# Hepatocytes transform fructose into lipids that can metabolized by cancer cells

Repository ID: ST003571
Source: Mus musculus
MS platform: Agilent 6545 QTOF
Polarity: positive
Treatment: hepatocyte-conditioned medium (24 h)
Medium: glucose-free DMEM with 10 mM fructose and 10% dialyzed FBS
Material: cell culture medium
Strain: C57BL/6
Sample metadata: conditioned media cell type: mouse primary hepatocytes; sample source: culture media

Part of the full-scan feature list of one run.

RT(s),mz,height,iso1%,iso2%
1257,703.6,6.0e2,-,-
1263,794.6,9.9e2,-,-
1265,793.6,2.9e3,-,-
1266,705.5,1.0e3,-,-
1267,727.5,9.8e2,-,-
1267,792.6,5.6e3,-,-
1267,806.6,3.1e3,62,17
1270,792.6,4.8e3,-,-
1272,727.6,1.1e3,-,-
1273,749.5,1.3e3,-,-
1274,744.6,5.9e2,64,-
1280,703.6,1.7e3,48,-
1281,647.5,1.5e4,42,-
1286,647.6,9.0e2,50,-
1289,833.2,3.2e3,72,-
1289,859.3,1.8e3,80,-
1290,832.2,3.7e3,-,-
1290,835.2,1.3e3,49,-
1321,283.3,1.0e3,-,-
1323,933.3,1.6e3,84,-
1323,908.3,1.4e3,63,-
1323,906.3,1.6e3,84,-
1324,369.4,6.6e2,-,-
1325,711.6,1.4e3,58,-
1330,724.7,7.8e2,52,-
1336,687.6,1.0e3,52,-
1337,758.6,7.8e2,-,-
1337,735.6,1.7e3,65,21
1338,757.6,1.1e3,-,-
1338,679.6,1.0e3,58,-
1350,750.7,2.0e3,52,21
1350,980.3,1.0e3,82,-
1351,685.6,9.5e2,71,-
1351,1007.3,8.9e2,92,-
1351,764.7,1.1e3,57,-
1353,283.3,8.4e2,-,-
1355,369.4,6.1e2,-,-
1356,689.6,8.5e2,52,-
1360,383.3,1.4e3,-,-
1361,283.3,8.8e2,-,-
1365,752.7,1.8e3,-,-
1368,752.7,3.4e3,52,19
1368,687.6,1.6e3,51,20
1368,766.7,1.5e3,53,-
1373,1081.3,6.8e2,-,-
1373,1082.3,7.6e2,96,-
1373,1055.3,6.8e2,91,-
1382,283.3,9.4e2,-,-
1388,283.3,6.8e2,-,-
1390,1156.3,7.2e2,97,-
1390,920.8,6.5e2,61,-
1391,283.3,9.8e2,-,-
1391,752.7,8.2e2,62,-
1394,705.6,6.5e2,-,-
1396,283.3,9.3e2,-,-
1400,794.7,8.0e2,69,-
1400,820.7,6.3e2,-,-
1402,820.7,8.3e2,61,-
1404,846.8,6.2e2,70,-
1405,1230.3,5.8e2,106,-
1406,872.8,9.6e2,51,-
1411,808.7,7.2e2,-,-
1414,283.3,9.6e2,-,-
1418,898.8,7.8e2,61,-
1419,515.4,6.7e2,-,-
1420,823.8,1.1e3,31,-
1420,1143.0,1.2e3,67,-
1420,849.8,9.3e2,-,-
1420,283.3,9.3e2,-,-
1420,796.7,6.2e2,-,-
1421,827.7,8.8e2,46,-
1421,892.8,8.6e2,64,-
1421,822.8,2.2e3,-,-
1422,854.7,6.0e2,-,-
1423,848.8,2.4e3,66,23
1423,918.9,1.1e3,75,29
1423,879.7,8.2e2,71,-
1424,874.8,2.1e3,72,24
1424,853.7,1.0e3,-,-
1424,944.9,9.7e2,76,-
1424,900.8,6.1e2,89,-
1427,810.8,6.0e2,55,-
1427,283.3,1.1e3,-,-
1428,836.8,8.2e2,-,-
1430,836.8,8.5e2,62,-
1430,906.8,6.0e2,67,-
1431,862.8,5.9e2,67,-
1438,283.3,9.4e2,-,-
1440,850.8,2.6e3,65,20
1440,876.8,2.3e3,78,24
1440,920.9,1.8e3,49,23
1440,946.9,1.4e3,69,23
1440,855.7,8.6e2,66,-
1440,824.8,7.4e2,53,-
1440,934.9,6.9e2,61,-
1440,881.8,8.4e2,64,-
1441,283.3,9.0e2,-,-
1441,902.8,7.8e2,87,-
1442,515.4,8.8e2,-,-
1444,714.6,2.0e3,50,-
1445,719.6,7.9e2,-,-
1449,283.3,1.3e3,-,-
1449,515.4,1.0e3,-,-
1452,283.3,1.1e3,-,-
1456,369.4,8.3e3,28,-
1456,878.8,7.9e2,70,-
1457,690.6,9.5e3,50,13
1457,695.6,1.6e3,46,-
1457,948.9,8.1e2,74,-
1457,904.8,7.4e2,59,-
1462,283.3,9.9e2,-,-
1466,283.3,1.2e3,-,-
1469,640.6,9.5e2,54,-
1470,369.4,1.1e4,26,5
1470,666.6,7.1e3,40,10
1470,671.6,1.2e3,49,-
1470,283.3,1.2e3,-,-
1472,692.6,1.2e3,69,24
1477,515.4,1.3e3,-,-
1483,515.4,1.2e3,-,-
1485,515.4,1.0e3,-,-
1485,283.3,1.2e3,-,-
1487,1324.2,1.0e3,119,-
1487,673.6,8.0e2,-,-
1488,668.6,1.3e4,46,11
1488,1020.0,1.2e3,60,-
1488,284.3,6.8e2,-,-
1489,369.4,3.6e4,23,4
1489,161.1,8.5e2,-,-
1489,283.3,1.6e3,-,-
1490,1298.2,8.0e2,118,-
1491,642.6,1.3e3,49,-
1492,515.4,1.0e3,-,-
1496,515.4,1.2e3,-,-
1504,862.9,6.9e2,66,-
1505,515.4,1.4e3,-,-
1508,369.4,8.7e2,33,-
1509,515.4,1.2e3,-,-
1513,515.4,1.3e3,-,-
1514,515.4,1.5e3,-,-
1514,239.2,6.4e2,-,-
1516,890.9,2.6e3,67,21
1520,283.3,1.1e3,-,-
1521,239.2,6.1e2,-,-
1533,440.4,5.9e2,-,-
1534,515.4,1.4e3,-,-
1543,283.3,1.0e3,-,-
1544,515.4,1.4e3,-,-
1558,515.4,1.4e3,-,-
1562,515.4,1.3e3,-,-
1567,515.4,1.4e3,-,-
1568,283.3,7.7e2,-,-
1573,515.4,1.3e3,-,-
1573,283.3,7.5e2,-,-
1580,283.3,9.5e2,-,-
1581,515.4,1.2e3,-,-
1590,515.4,1.3e3,-,-
1602,515.4,1.3e3,-,-
1604,283.3,1.0e3,-,-
